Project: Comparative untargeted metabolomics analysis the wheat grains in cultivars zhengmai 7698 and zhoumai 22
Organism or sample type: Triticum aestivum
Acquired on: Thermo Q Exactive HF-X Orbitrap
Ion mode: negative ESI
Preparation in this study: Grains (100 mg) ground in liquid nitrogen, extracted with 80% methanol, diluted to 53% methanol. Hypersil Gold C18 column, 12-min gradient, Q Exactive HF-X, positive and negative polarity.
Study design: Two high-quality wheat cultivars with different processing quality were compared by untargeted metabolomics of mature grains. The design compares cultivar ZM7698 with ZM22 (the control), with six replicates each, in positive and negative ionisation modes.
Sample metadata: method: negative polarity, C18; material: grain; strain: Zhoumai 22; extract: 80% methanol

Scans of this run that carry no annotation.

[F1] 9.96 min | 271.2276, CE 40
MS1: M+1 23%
89.062	26
147.007	36
196.099	27
202.995	45
204.991	63
223.001	40
225.222	516
230.988	58
250.994	57
271.228	999

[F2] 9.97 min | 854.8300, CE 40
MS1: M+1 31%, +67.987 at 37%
73.982	276
161.941	264
286.813	268
300.990	999
385.255	258
424.367	294
452.443	265

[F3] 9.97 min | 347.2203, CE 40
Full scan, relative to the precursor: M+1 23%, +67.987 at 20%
213.767	45
279.159	12
279.233	999
301.002	11
347.221	544

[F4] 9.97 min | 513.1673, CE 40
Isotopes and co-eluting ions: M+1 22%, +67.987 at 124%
104.953	559
112.985	999
132.826	78
180.974	106
240.933	289
241.217	355
300.979	401
307.277	75
308.921	131
309.205	475

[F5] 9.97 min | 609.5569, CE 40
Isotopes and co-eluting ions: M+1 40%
53.077	195
54.007	230
56.040	250
93.047	275
110.037	220
220.074	267
300.996	999
338.798	266

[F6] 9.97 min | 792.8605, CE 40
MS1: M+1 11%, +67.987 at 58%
115.098	61
214.155	999
234.048	61
269.248	64
300.971	122
301.011	123

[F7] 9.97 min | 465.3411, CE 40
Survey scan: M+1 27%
80.965	20
214.048	34
214.080	148
214.116	36
214.141	19
300.998	73
323.173	46
337.185	91
351.206	34
465.341	999

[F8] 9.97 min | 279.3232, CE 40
214.904	894
214.931	999

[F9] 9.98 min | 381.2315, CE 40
79.957	123
96.959	999
117.929	104
149.098	195
174.958	118
205.159	388
301.003	350
335.338	330
340.991	99
361.004	103

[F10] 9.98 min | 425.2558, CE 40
96.959	999
165.055	309
205.050	429
218.130	155
218.157	179
219.066	560
220.074	455
279.236	105
288.142	137
381.181	195

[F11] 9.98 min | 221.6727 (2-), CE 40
59.013	410
76.064	305
110.697	284
134.043	318
154.994	999
158.938	322
173.003	295
200.999	591
218.111	456
218.151	489

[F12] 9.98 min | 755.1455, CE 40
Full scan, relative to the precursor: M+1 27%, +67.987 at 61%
78.959	502
112.986	422
152.997	382
256.239	160
279.232	999
280.240	190
300.994	934
347.226	182
657.926	169
711.055	215

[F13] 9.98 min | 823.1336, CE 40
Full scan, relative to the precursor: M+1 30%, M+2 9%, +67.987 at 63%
112.985	529
300.970	999
301.018	453
711.056	295

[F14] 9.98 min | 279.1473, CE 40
279.140	8
279.166	8
279.184	28
279.201	39
279.233	999

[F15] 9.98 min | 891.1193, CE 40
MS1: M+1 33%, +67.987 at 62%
64.877	116
72.765	117
82.149	133
84.070	125
182.296	115
199.335	117
217.595	999
300.981	250
309.417	139
448.120	126

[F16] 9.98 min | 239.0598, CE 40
74.990	56
91.021	75
102.956	407
112.986	35
149.011	27
207.000	29
218.990	27
222.993	34
223.005	43
223.028	999

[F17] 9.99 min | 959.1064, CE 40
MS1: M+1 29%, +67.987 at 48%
221.752	221
300.987	999
301.044	313
436.739	233
487.147	182
583.562	233

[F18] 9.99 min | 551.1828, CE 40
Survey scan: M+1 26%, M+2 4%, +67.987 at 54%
112.985	999
180.973	104
248.960	59
255.236	36
279.233	455
300.996	75
347.177	23
347.221	683
415.209	83
483.280	24

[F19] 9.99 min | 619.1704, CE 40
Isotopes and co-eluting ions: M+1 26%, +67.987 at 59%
67.989	74
78.959	72
112.984	999
180.974	101
248.964	95
279.234	399
300.992	559
347.220	563
365.083	80
415.215	167

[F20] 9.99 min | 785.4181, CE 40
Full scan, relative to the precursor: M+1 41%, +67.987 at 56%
112.984	387
279.233	862
300.996	485
347.220	999
415.215	96
581.459	123
690.638	58
711.353	162

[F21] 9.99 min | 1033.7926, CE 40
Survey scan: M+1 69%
79.098	30
161.930	31
255.233	174
279.233	999
300.994	233
710.091	60
930.737	34

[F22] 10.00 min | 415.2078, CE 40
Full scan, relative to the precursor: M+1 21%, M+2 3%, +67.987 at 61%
112.985	618
152.996	18
213.942	52
213.966	177
279.184	27
279.233	917
287.785	12
300.994	57
347.177	20
347.221	999

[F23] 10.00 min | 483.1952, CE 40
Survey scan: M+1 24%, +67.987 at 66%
78.959	44
112.985	850
152.995	121
180.975	53
227.036	27
255.233	346
279.233	726
300.971	47
301.015	41
347.221	999

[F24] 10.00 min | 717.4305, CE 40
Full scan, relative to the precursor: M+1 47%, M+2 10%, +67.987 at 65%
78.958	111
112.984	207
214.929	250
214.956	164
255.236	147
256.239	143
279.233	895
300.978	68
347.220	999
581.456	272

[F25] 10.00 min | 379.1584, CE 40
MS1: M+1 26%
99.925	572
100.932	82
115.920	255
116.927	827
146.960	146
174.955	324
242.944	89
300.990	79
365.223	21
379.159	999

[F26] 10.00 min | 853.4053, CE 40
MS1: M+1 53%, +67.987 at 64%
64.026	91
112.985	140
115.006	100
275.696	126
279.236	329
300.998	999
313.097	103
347.224	400
486.855	128
711.011	289

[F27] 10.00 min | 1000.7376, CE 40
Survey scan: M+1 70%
78.958	179
96.969	40
152.996	36
279.233	999
300.992	222
458.275	30
639.555	30
666.776	29
710.330	57
1000.739	619

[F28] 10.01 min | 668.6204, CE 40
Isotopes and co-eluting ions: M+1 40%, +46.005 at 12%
60.979	30
253.218	54
255.233	80
267.233	67
300.992	128
323.332	304
351.327	52
369.339	155
412.380	54
668.620	999

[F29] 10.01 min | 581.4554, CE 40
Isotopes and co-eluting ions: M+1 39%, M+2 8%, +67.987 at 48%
279.233	999
300.968	13
301.009	21
581.456	880

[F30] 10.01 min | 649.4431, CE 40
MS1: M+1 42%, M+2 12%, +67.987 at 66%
71.041	23
108.073	23
177.125	23
181.079	26
279.233	999
300.980	67
347.221	810
416.961	22
581.456	444
632.693	26

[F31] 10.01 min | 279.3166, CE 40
279.164	12
279.184	29
279.201	39
279.233	999

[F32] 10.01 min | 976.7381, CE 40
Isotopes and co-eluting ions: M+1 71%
78.958	185
152.996	62
255.233	410
255.260	27
279.233	999
301.001	200
535.339	28
660.916	24
711.698	45
976.739	727

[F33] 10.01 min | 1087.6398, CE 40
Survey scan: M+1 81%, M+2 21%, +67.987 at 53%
112.985	154
279.233	999
300.991	689
347.220	593
415.977	99
581.456	375
649.446	84
676.000	84
710.341	200
846.576	90

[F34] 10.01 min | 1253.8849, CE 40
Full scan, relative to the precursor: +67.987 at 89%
279.233	999
300.936	32
300.991	172
301.053	34
347.220	302
565.694	27
581.456	870
649.450	36
713.824	32
883.687	80

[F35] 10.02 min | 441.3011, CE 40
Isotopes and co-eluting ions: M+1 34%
136.052	84
149.060	32
151.076	227
163.039	30
164.047	38
165.057	26
177.055	39
178.063	82
179.071	71
441.301	999

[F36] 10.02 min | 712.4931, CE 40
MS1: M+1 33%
78.958	575
96.969	82
152.995	713
253.217	364
255.233	999
279.233	697
300.987	325
409.198	67
644.438	96
712.495	769

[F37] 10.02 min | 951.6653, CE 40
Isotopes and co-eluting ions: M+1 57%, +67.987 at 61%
161.211	31
185.191	30
226.095	31
279.233	999
300.229	31
300.991	275
346.911	33
347.220	490
581.456	695
710.825	73

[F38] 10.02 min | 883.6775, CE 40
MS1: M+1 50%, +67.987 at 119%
63.061	36
229.050	42
279.233	987
300.965	130
301.008	237
407.047	51
429.012	44
581.456	999
711.614	95
755.871	42

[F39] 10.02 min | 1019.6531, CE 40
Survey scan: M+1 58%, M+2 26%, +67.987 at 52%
78.971	40
112.986	67
279.233	999
301.001	233
347.220	527
402.655	38
548.356	39
581.455	559
649.453	94
710.778	84

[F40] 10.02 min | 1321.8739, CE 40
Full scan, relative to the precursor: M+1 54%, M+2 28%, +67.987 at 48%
93.908	55
279.233	999
300.981	106
347.221	374
468.115	59
581.456	707
649.443	127
883.677	107

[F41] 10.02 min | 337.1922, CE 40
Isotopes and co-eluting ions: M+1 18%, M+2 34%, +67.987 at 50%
96.960	54
132.979	21
155.131	16
173.847	14
241.756	15
279.233	285
297.001	26
300.972	15
316.987	21
337.192	999

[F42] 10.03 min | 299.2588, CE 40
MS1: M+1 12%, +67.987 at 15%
59.013	703
79.957	36
150.989	21
238.995	15
253.257	37
256.041	17
259.000	18
278.991	33
282.995	51
299.259	999

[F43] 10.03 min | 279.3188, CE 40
279.164	13
279.184	25
279.200	35
279.233	999
279.328	5

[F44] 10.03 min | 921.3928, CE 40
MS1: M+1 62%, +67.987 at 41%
95.933	157
300.964	454
301.007	999
347.228	304
565.860	181
710.171	364

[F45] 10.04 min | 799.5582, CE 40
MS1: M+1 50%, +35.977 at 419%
148.011	159
149.969	191
253.735	170
255.233	999
279.237	715
300.968	518
301.016	559
322.073	163
501.462	210
710.356	281

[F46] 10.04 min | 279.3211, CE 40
279.140	10
279.185	24
279.200	27
279.233	999
279.311	5

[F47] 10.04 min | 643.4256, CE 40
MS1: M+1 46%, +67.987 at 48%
87.119	20
99.925	49
279.233	111
300.998	239
637.672	27
643.427	999

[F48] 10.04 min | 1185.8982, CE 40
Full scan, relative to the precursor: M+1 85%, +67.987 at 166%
250.218	24
279.233	957
300.987	105
581.456	999
883.692	54

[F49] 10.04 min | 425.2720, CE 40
79.956	152
96.959	999
165.056	87
205.050	237
219.067	207
220.074	258
288.141	115
300.962	73
301.004	215
381.180	121

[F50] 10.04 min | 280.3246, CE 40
262.229	999

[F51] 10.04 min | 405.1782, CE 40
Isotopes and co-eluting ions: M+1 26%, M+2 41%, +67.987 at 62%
102.956	999
189.785	89
201.259	103
279.236	118
301.006	510
337.193	771

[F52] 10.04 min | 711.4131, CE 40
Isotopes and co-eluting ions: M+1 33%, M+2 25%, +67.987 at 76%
79.083	248
300.970	480
301.014	420
365.342	231
409.198	999
643.436	791
652.746	212

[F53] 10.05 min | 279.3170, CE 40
213.771	364
213.797	999

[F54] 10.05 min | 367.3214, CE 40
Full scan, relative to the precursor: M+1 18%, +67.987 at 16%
59.013	123
129.968	19
175.044	17
241.182	23
299.259	175
300.997	179
347.004	22
349.316	67
362.112	20
367.322	999

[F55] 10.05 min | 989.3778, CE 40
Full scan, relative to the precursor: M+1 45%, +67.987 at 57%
76.074	144
279.235	150
300.953	324
301.002	999
403.490	171
574.135	154
710.752	184

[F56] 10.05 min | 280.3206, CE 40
214.010	344
214.036	999
262.228	195

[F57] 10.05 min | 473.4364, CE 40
70.962	27
102.956	375
205.161	65
279.234	56
300.999	71
337.195	164
429.337	69
473.437	999

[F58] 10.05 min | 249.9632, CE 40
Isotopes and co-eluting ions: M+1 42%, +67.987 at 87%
112.984	963
113.988	999
181.978	69

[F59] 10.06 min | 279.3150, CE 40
213.988	598
214.015	999

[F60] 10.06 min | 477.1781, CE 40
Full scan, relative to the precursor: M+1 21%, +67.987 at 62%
78.958	97
118.967	112
146.960	275
152.997	112
160.978	89
174.955	384
240.292	41
300.994	445
381.202	41
409.190	999
